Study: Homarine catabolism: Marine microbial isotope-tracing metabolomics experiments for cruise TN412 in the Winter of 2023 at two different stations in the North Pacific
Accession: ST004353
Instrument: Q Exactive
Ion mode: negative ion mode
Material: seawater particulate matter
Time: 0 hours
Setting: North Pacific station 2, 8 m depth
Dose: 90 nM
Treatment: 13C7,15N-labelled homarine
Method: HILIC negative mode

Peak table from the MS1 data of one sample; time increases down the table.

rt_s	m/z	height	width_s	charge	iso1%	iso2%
355	61.017	2.0e5	11	-	-	-
356	201.089	5.0e4	36	-	-	-
356	94.004	4.3e4	7	-	-	-
357	127.050	9.0e4	9	-	-	-
357	137.046	5.2e4	10	-	-	-
357	151.051	4.4e4	8	-	-	-
359	334.897	1.1e5	22	-	-	-
359	249.970	1.0e5	177	-	-	-
359	312.012	4.4e4	26	-	-	-
360	157.051	3.6e5	31	-	-	-
360	150.066	3.6e5	31	-	-	-
360	162.067	2.2e5	31	-	-	-
360	187.062	1.1e5	17	-	-	-
360	160.051	1.1e5	6	-	-	-
360	158.046	1.0e5	6	-	-	-
360	191.093	9.0e4	5	-	-	-
360	173.046	8.3e4	34	-	-	-
360	84.044	8.3e4	14	-	-	-
360	117.020	8.0e4	8	-	-	-
360	164.046	7.9e4	9	-	-	-
360	142.040	7.4e4	31	-	-	-
360	188.057	7.0e4	15	-	-	-
360	199.073	6.9e4	16	-	-	-
360	117.045	6.6e4	31	-	-	-
360	146.046	5.7e4	17	-	-	-
360	158.035	4.8e4	8	-	-	-
360	154.061	4.8e4	11	-	-	-
360	110.071	4.4e4	6	-	-	-
360	193.073	4.3e4	28	-	-	-
360	192.089	4.0e4	6	-	-	-
360	136.051	4.4e5	6	-	-	-
360	66.009	4.4e5	5	-	-	-
360	131.035	4.3e5	9	-	-	-
360	123.055	4.1e5	10	-	-	-
360	148.051	4.0e5	9	-	-	-
360	163.062	3.8e5	31	1	11	-
360	82.029	3.8e5	32	-	-	-
360	134.035	3.7e5	31	-	-	-
360	110.035	3.5e5	9	-	-	-
360	122.035	3.5e5	6	-	-	-
360	124.051	3.2e5	17	-	-	-
360	95.024	3.2e5	6	-	-	-
360	111.055	3.0e5	10	-	-	-
360	159.067	2.9e5	10	1	9	-
360	65.997	2.5e5	31	-	-	-
360	96.056	2.4e5	10	-	-	-
360	107.024	2.4e5	10	-	-	-
360	108.056	2.3e5	6	-	-	-
360	138.066	2.2e5	31	-	-	-
360	186.078	2.2e5	6	-	-	-
360	108.019	2.1e5	6	-	-	-
360	99.019	2.0e5	8	-	-	-
360	149.046	2.0e5	6	-	-	-
360	134.071	2.0e5	6	-	-	-
360	177.078	2.0e5	31	-	-	-
360	173.083	1.9e5	6	-	-	-
360	116.024	1.8e5	7	-	-	-
360	121.040	1.7e5	9	-	-	-
360	189.078	1.7e5	9	-	-	-
360	69.008	1.5e5	10	-	-	-
360	97.040	1.4e5	39	-	-	-
360	161.083	1.3e5	8	-	-	-
360	133.040	1.3e5	8	-	-	-
360	125.035	1.3e5	10	-	-	-
360	162.078	1.2e5	6	-	-	-
360	190.073	1.2e5	5	-	-	-
360	135.055	1.1e5	10	-	-	-
360	161.046	1.1e5	10	-	-	-
360	160.062	1.1e5	5	-	-	-
360	216.089	1.0e5	5	-	-	-
360	140.046	1.0e5	4	-	-	-
360	79.029	9.6e4	9	-	-	-
360	165.077	9.5e4	6	-	-	-
360	123.067	9.4e4	11	-	-	-
360	174.078	9.4e4	30	-	-	-
360	94.040	9.4e4	6	-	-	-
360	104.024	8.7e4	6	-	-	-
360	84.019	8.5e4	5	-	-	-
360	94.029	8.5e4	6	-	-	-
360	98.035	8.5e4	11	-	-	-
360	152.046	8.1e4	6	-	-	-
360	137.035	8.0e4	32	-	-	-
360	151.062	7.7e4	5	-	-	-
360	164.082	7.4e4	18	-	-	-
360	112.051	7.2e4	10	-	-	-
360	113.035	7.2e4	12	-	-	-
360	148.062	7.1e4	31	-	-	-
360	201.078	7.1e4	6	-	-	-
360	174.067	7.1e4	7	-	-	-
360	122.071	6.4e4	37	-	-	-
360	139.050	6.4e4	17	-	-	-
360	204.089	6.2e4	16	-	-	-
360	76.003	5.9e4	28	-	-	-
360	178.062	5.7e4	7	-	-	-
360	176.057	5.5e4	6	-	-	-
360	147.030	5.4e4	7	-	-	-
360	93.045	5.3e4	7	-	-	-
360	180.077	5.1e4	10	-	-	-
360	191.057	4.8e4	27	-	-	-
360	72.992	4.8e4	12	-	-	-
360	134.059	4.7e4	41	-	-	-
360	99.055	4.2e4	17	-	-	-
360	229.085	4.0e4	6	-	-	-
360	137.071	3.9e4	10	-	-	-
361	61.036	6.3e4	13	-	-	-
361	96.008	5.7e4	10	-	-	-
361	125.071	3.9e4	39	-	-	-
362	400.868	8.0e4	28	-	-	-
362	61.005	5.7e4	6	-	-	-
363	152.038	1.0e5	15	-	-	-
364	61.002	1.7e5	6	-	-	-
366	203.093	5.7e4	43	-	-	-
366	85.040	5.3e4	28	-	-	-
368	473.283	4.6e4	40	-	-	-
368	77.968	4.6e4	90	-	-	-
369	171.067	3.6e5	27	-	-	-
369	61.017	3.3e5	5	-	-	-
369	225.089	8.5e4	20	-	-	-
369	183.067	7.5e4	51	-	-	-
369	121.059	5.4e4	29	-	-	-
369	300.980	5.0e4	19	-	-	-
369	187.073	4.9e4	27	-	-	-
369	96.984	4.3e4	35	-	-	-
370	213.089	1.2e5	19	-	-	-
370	156.056	9.0e4	14	-	-	-
370	230.105	7.2e4	7	-	-	-
370	211.074	6.2e4	11	-	-	-
370	196.062	5.7e4	27	-	-	-
370	229.084	5.1e4	7	-	-	-
370	216.025	4.6e4	23	-	-	-
370	72.992	4.4e4	19	-	-	-
371	92.049	1.1e5	97	-	-	-
371	91.039	9.9e4	16	-	-	-
372	72.016	6.2e4	32	-	-	-
372	137.046	5.4e4	10	-	-	-
372	61.036	5.4e4	13	-	-	-
372	199.170	4.8e4	31	-	-	-
372	72.008	4.6e4	67	-	-	-
372	112.039	4.1e4	26	-	-	-
373	67.029	1.8e5	21	-	-	-
373	134.046	5.2e4	18	-	-	-
373	176.082	5.2e4	34	-	-	-
375	110.024	4.3e4	31	-	-	-
375	146.024	4.3e4	16	-	-	-
376	146.054	4.2e4	28	-	-	-
378	136.039	1.5e5	25	-	-	-
379	76.969	4.1e5	5	-	-	-
380	172.007	8.7e4	15	-	-	-
381	114.019	1.0e5	15	-	-	-
381	123.019	5.4e4	13	-	-	-
381	159.031	4.4e4	8	-	-	-
382	107.043	4.2e5	16	-	-	-
382	146.071	2.0e5	22	-	-	-
382	135.067	1.7e5	10	-	-	-
382	172.062	1.5e5	9	-	-	-
382	198.078	1.4e5	10	-	-	-
382	119.024	1.0e5	10	-	-	-
382	107.037	9.6e4	9	-	-	-
382	146.035	9.5e4	7	-	-	-
382	184.062	8.2e4	6	-	-	-
382	158.072	7.5e4	13	-	-	-
382	210.078	6.7e4	10	-	-	-
382	243.100	6.6e4	7	-	-	-
382	150.030	6.3e4	11	-	-	-
382	237.089	5.5e4	5	-	-	-
382	155.036	4.8e4	14	-	-	-
382	218.104	4.7e4	10	-	-	-
382	119.035	4.5e4	5	-	-	-
382	119.048	4.0e4	12	-	-	-
382	147.067	3.5e5	6	-	-	-
382	61.017	3.2e5	14	-	-	-
382	90.009	2.3e5	10	-	-	-
382	175.062	1.9e5	31	-	-	-
382	144.056	1.8e5	27	-	-	-
382	93.008	1.8e5	5	-	-	-
382	89.013	1.4e5	32	-	-	-
382	119.060	1.2e5	10	-	-	-
382	202.073	1.0e5	10	-	-	-
382	104.024	7.5e4	13	-	-	-
382	188.094	7.0e4	17	-	-	-
382	199.073	5.6e4	19	-	-	-
382	200.057	5.2e4	34	-	-	-
382	281.997	4.6e4	19	-	-	-
382	179.057	4.5e4	28	-	-	-
383	200.094	1.1e5	7	-	-	-
383	185.083	9.9e4	11	-	-	-
383	135.030	7.7e4	5	-	-	-
383	115.029	6.6e4	10	-	-	-
383	228.089	5.8e4	8	-	-	-
383	176.057	5.5e4	5	-	-	-
383	169.051	5.5e4	9	-	-	-
383	227.105	5.2e4	7	-	-	-
383	239.105	5.0e4	10	-	-	-
383	131.060	4.2e4	6	-	-	-
386	76.969	4.4e5	9	-	-	-
387	80.916	4.1e4	42	-	-	-
389	66.009	3.4e5	5	-	-	-
389	65.997	2.4e5	7	-	-	-
389	87.044	2.2e5	9	-	-	-
389	76.987	1.7e5	8	-	-	-
389	121.040	1.3e5	5	-	-	-
389	158.047	9.2e4	4	-	-	-
389	184.062	6.7e4	10	-	-	-
389	193.073	4.5e4	16	-	-	-
389	115.050	4.0e4	13	-	-	-
390	111.019	2.5e5	26	-	-	-
390	238.128	5.1e4	66	-	-	-
394	76.969	4.4e5	9	-	-	-
395	141.030	4.9e4	17	-	-	-
395	207.066	4.5e4	21	-	-	-
396	164.071	1.6e5	18	-	-	-
397	61.002	2.0e5	3	-	-	-
398	243.062	4.0e4	16	-	-	-
400	61.017	3.2e5	17	-	-	-
400	172.121	4.7e4	18	-	-	-
403	66.009	3.0e5	6	-	-	-
403	61.036	6.4e4	23	-	-	-
403	216.089	4.9e4	10	-	-	-
403	94.039	4.5e4	8	-	-	-
403	61.006	4.2e4	5	-	-	-
404	121.051	3.4e5	5	-	-	-
404	108.019	1.4e5	6	-	-	-
404	125.035	9.8e4	7	-	-	-
404	185.083	4.8e4	10	-	-	-
404	191.093	4.5e4	19	-	-	-
404	150.030	4.2e4	14	-	-	-
406	196.063	4.1e4	6	-	-	-
407	61.027	5.5e4	21	-	-	-
407	183.067	4.6e4	7	-	-	-
414	61.036	6.4e4	9	-	-	-
415	85.028	1.4e5	131	-	-	-
417	61.027	5.9e4	19	-	-	-
419	177.078	4.3e5	5	-	-	-
419	149.046	4.1e5	5	-	-	-
419	90.970	4.1e5	4	-	-	-
419	186.078	4.0e5	5	-	-	-
419	140.965	4.0e5	4	-	-	-
419	173.083	4.0e5	5	-	-	-
419	162.067	3.8e5	4	-	-	-
419	108.056	3.8e5	4	-	-	-
419	200.094	3.7e5	8	-	-	-
419	110.035	3.6e5	4	-	-	-
419	90.009	3.6e5	4	-	-	-
419	61.017	3.5e5	5	-	-	-
419	67.029	3.3e5	6	-	-	-
419	84.019	3.1e5	9	-	-	-
419	146.072	3.1e5	5	-	-	-
419	65.997	3.0e5	4	-	-	-
419	111.055	3.0e5	4	-	-	-
419	189.078	3.0e5	5	-	-	-
419	161.046	2.9e5	7	-	-	-
419	97.040	2.9e5	4	-	-	-
419	76.990	2.8e5	4	-	-	-
419	172.062	2.8e5	6	-	-	-
419	104.024	2.7e5	6	-	-	-
419	75.993	2.7e5	5	-	-	-
419	184.062	2.5e5	7	-	-	-
419	98.024	2.4e5	4	-	-	-
419	125.035	2.4e5	5	-	-	-
419	144.056	2.3e5	5	-	-	-
419	187.062	2.2e5	6	-	-	-
419	96.056	2.2e5	4	-	-	-
419	198.078	2.0e5	6	-	-	-
419	137.035	2.0e5	4	-	-	-
419	119.024	1.9e5	8	-	-	-
419	173.046	1.9e5	4	-	-	-
419	174.078	1.9e5	8	-	-	-
419	93.008	1.8e5	4	-	-	-
419	133.040	1.8e5	6	-	-	-
419	140.046	1.7e5	9	-	-	-
419	161.083	1.7e5	6	-	-	-
419	167.057	1.7e5	163	-	-	-
419	135.055	1.7e5	6	-	-	-
419	139.050	1.7e5	6	-	-	-
419	116.024	1.6e5	6	-	-	-
419	162.078	1.6e5	6	-	-	-
419	99.019	1.6e5	5	-	-	-
419	165.078	1.5e5	8	-	-	-
419	123.067	1.5e5	8	-	-	-
419	113.035	1.4e5	5	-	-	-
419	185.083	1.4e5	6	-	-	-
419	188.057	1.3e5	6	-	-	-
419	96.008	1.2e5	4	-	-	-
419	138.030	1.2e5	6	-	-	-
419	94.029	1.1e5	5	-	-	-
419	72.992	9.8e4	8	-	-	-
419	79.956	9.3e4	24	-	-	-
419	87.008	9.0e4	6	-	-	-
419	93.045	6.3e4	8	-	-	-
419	222.915	4.2e4	22	-	-	-
421	61.001	2.4e5	8	-	-	-
421	377.983	4.2e4	48	-	-	-
422	214.080	1.4e5	52	-	-	-
423	239.140	6.4e4	31	-	-	-
424	130.040	2.5e5	4	-	-	-
424	272.019	4.0e4	54	-	-	-
427	164.082	4.5e4	6	-	-	-
429	116.927	9.0e4	109	-	-	-
429	312.902	6.6e4	51	-	-	-
430	146.965	1.2e5	50	-	-	-
433	90.009	1.9e5	4	-	-	-
433	89.013	1.2e5	19	-	-	-
433	146.035	9.3e4	18	-	-	-
433	143.035	4.7e4	13	-	-	-
433	72.992	4.2e4	12	-	-	-
434	158.046	8.0e4	16	-	-	-
434	98.035	6.2e4	16	-	-	-
434	138.030	5.2e4	18	-	-	-
434	119.048	5.0e4	13	-	-	-
434	115.029	5.0e4	12	-	-	-
435	114.935	5.1e4	37	-	-	-
436	135.030	1.3e5	18	-	-	-
436	173.046	1.1e5	14	-	-	-
436	211.073	5.6e4	6	-	-	-
437	61.017	3.6e5	9	-	-	-
437	111.019	1.2e5	18	-	-	-
437	203.093	4.9e4	19	-	-	-
437	200.057	4.1e4	22	-	-	-
438	211.912	5.0e4	11	-	-	-
439	140.985	8.8e4	14	-	-	-
439	76.003	6.6e4	9	-	-	-
439	226.083	6.3e4	10	-	-	-
439	93.045	6.0e4	12	-	-	-
439	176.082	5.6e4	13	-	-	-
439	228.089	5.5e4	21	-	-	-
439	115.050	4.6e4	13	-	-	-
439	212.235	4.1e4	7	-	-	-
440	131.035	4.2e5	14	-	-	-
440	163.062	3.7e5	10	-	-	-
440	123.055	3.7e5	16	-	-	-
440	134.035	3.2e5	16	-	-	-
440	65.997	3.0e5	10	-	-	-
440	147.067	3.0e5	10	-	-	-
440	111.055	2.9e5	9	-	-	-
440	124.051	2.8e5	10	-	-	-
440	107.024	2.2e5	16	-	-	-
440	93.008	2.0e5	10	-	-	-
440	138.066	1.9e5	10	-	-	-
440	189.078	1.9e5	10	-	-	-
440	177.078	1.8e5	8	-	-	-
440	121.040	1.7e5	9	-	-	-
440	144.056	1.7e5	15	-	-	-
440	172.062	1.6e5	7	-	-	-
440	108.056	1.6e5	11	-	-	-
440	149.046	1.4e5	14	-	-	-
440	97.040	1.4e5	11	-	-	-
440	162.078	1.2e5	9	-	-	-
440	135.067	1.2e5	15	-	-	-
440	210.078	1.0e5	6	-	-	-
440	125.035	1.0e5	10	-	-	-
440	137.035	1.0e5	9	-	-	-
440	187.062	9.8e4	21	-	-	-
440	161.046	9.6e4	14	-	-	-
440	114.019	9.4e4	16	-	-	-
440	191.093	9.0e4	17	-	-	-
440	164.046	8.5e4	9	-	-	-
440	225.089	8.1e4	17	-	-	-
440	152.046	7.8e4	12	-	-	-
440	164.082	7.5e4	14	-	-	-
440	84.044	7.2e4	10	-	-	-
440	79.029	6.9e4	13	-	-	-
440	117.020	6.9e4	12	-	-	-
440	117.045	6.6e4	7	-	-	-
440	158.072	6.5e4	13	-	-	-
440	183.067	6.4e4	14	-	-	-
440	95.060	6.2e4	16	-	-	-
440	150.030	6.1e4	12	-	-	-
440	137.046	5.8e4	14	-	-	-
440	123.067	5.3e4	17	-	-	-
440	242.105	5.0e4	8	-	-	-
440	169.051	4.8e4	20	-	-	-
440	187.073	4.7e4	10	-	-	-
440	191.057	4.6e4	21	-	-	-
440	147.030	4.3e4	13	-	-	-
440	72.008	4.3e4	30	-	-	-
440	180.077	4.2e4	6	-	-	-
440	201.089	4.0e4	16	-	-	-
440	61.037	3.9e4	10	-	-	-
441	130.040	4.4e5	15	-	-	-
441	82.029	4.1e5	16	-	-	-
441	148.051	4.1e5	10	-	-	-
441	133.051	4.0e5	10	-	-	-
441	110.035	3.9e5	9	-	-	-
441	122.035	3.7e5	6	-	-	-
441	171.067	3.5e5	15	-	-	-
441	150.066	3.2e5	15	-	-	-
441	66.009	3.2e5	9	-	-	-
441	159.067	2.9e5	10	-	-	-
441	186.078	2.9e5	9	-	-	-
441	157.051	2.8e5	15	-	-	-
441	95.024	2.6e5	10	-	-	-
441	162.067	2.6e5	10	-	-	-
441	86.024	2.4e5	16	-	-	-
441	90.009	2.1e5	10	-	-	-
441	175.062	2.0e5	14	-	-	-
441	134.071	1.9e5	9	-	-	-
441	96.056	1.8e5	10	-	-	-
441	146.071	1.7e5	14	-	-	-
441	173.083	1.7e5	10	-	-	-
441	108.019	1.7e5	9	-	-	-
